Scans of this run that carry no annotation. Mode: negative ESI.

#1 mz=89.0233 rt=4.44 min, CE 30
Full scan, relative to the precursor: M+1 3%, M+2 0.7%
(89.0234 | 100)
(74.7689 | 3)
(71.0128 | 3)
(70.4533 | 4)
(70.1816 | 3)
(61.7499 | 3)
(57.7048 | 3)

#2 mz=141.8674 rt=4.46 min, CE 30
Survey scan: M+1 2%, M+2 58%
(141.8676 | 100)
(123.9014 | 32)
(120.7219 | 5)
(109.9043 | 5)
(97.6868 | 4)
(83.7177 | 4)
(83.6162 | 4)
(79.8300 | 5)
(77.5521 | 5)
(66.2714 | 4)
(65.2384 | 4)
(58.8229 | 3)
(52.4247 | 4)

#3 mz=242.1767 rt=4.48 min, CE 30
(242.1770 | 42)
(225.1498 | 17)
(213.9171 | 15)
(195.9059 | 31)
(181.1599 | 31)
(174.9559 | 7)
(164.9433 | 3)
(151.9155 | 3)
(149.9126 | 54)
(146.9609 | 8)
(103.9193 | 100)
(61.9871 | 10)

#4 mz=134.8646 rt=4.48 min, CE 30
(134.8646 | 100)
(90.9969 | 9)
(90.9235 | 3)
(89.0768 | 2)
(62.0153 | 1)

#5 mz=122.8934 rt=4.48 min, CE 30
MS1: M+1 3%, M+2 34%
(122.8938 | 100)
(95.0127 | 15)
(94.9918 | 13)
(78.9970 | 55)
(56.0224 | 8)

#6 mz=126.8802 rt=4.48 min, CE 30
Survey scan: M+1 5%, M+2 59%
(126.8803 | 100)
(85.0284 | 7)
(83.0492 | 8)
(73.9195 | 8)

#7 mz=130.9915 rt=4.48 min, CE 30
(102.9878 | 6)
(61.9872 | 100)

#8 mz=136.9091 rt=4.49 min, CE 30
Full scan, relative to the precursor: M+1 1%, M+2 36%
(108.0205 | 3)
(93.9193 | 3)
(93.0336 | 14)
(92.9190 | 100)
(72.9450 | 3)

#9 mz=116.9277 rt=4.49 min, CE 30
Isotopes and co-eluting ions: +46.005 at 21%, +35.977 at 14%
(116.9277 | 100)
(99.9250 | 22)
(73.0281 | 4)
(66.0085 | 4)
(59.0126 | 3)

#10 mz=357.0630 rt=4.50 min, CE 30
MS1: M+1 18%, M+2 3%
(357.0648 | 15)
(341.2965 | 4)
(274.0201 | 3)
(181.0658 | 4)
(164.9313 | 6)
(144.9410 | 3)
(128.0359 | 2)
(121.0288 | 100)
(58.8952 | 2)

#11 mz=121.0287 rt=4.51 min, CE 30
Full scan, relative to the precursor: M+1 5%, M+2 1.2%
(121.0288 | 100)
(93.0335 | 9)
(77.9088 | 4)
(61.9871 | 4)

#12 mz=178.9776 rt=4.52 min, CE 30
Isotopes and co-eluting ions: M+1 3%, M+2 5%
(178.9777 | 11)
(134.9873 | 100)
(104.9273 | 10)
(90.9971 | 68)

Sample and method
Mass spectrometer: Thermo Q Exactive Orbitrap
Run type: pooled QC
Method: negative mode, reversed phase
Run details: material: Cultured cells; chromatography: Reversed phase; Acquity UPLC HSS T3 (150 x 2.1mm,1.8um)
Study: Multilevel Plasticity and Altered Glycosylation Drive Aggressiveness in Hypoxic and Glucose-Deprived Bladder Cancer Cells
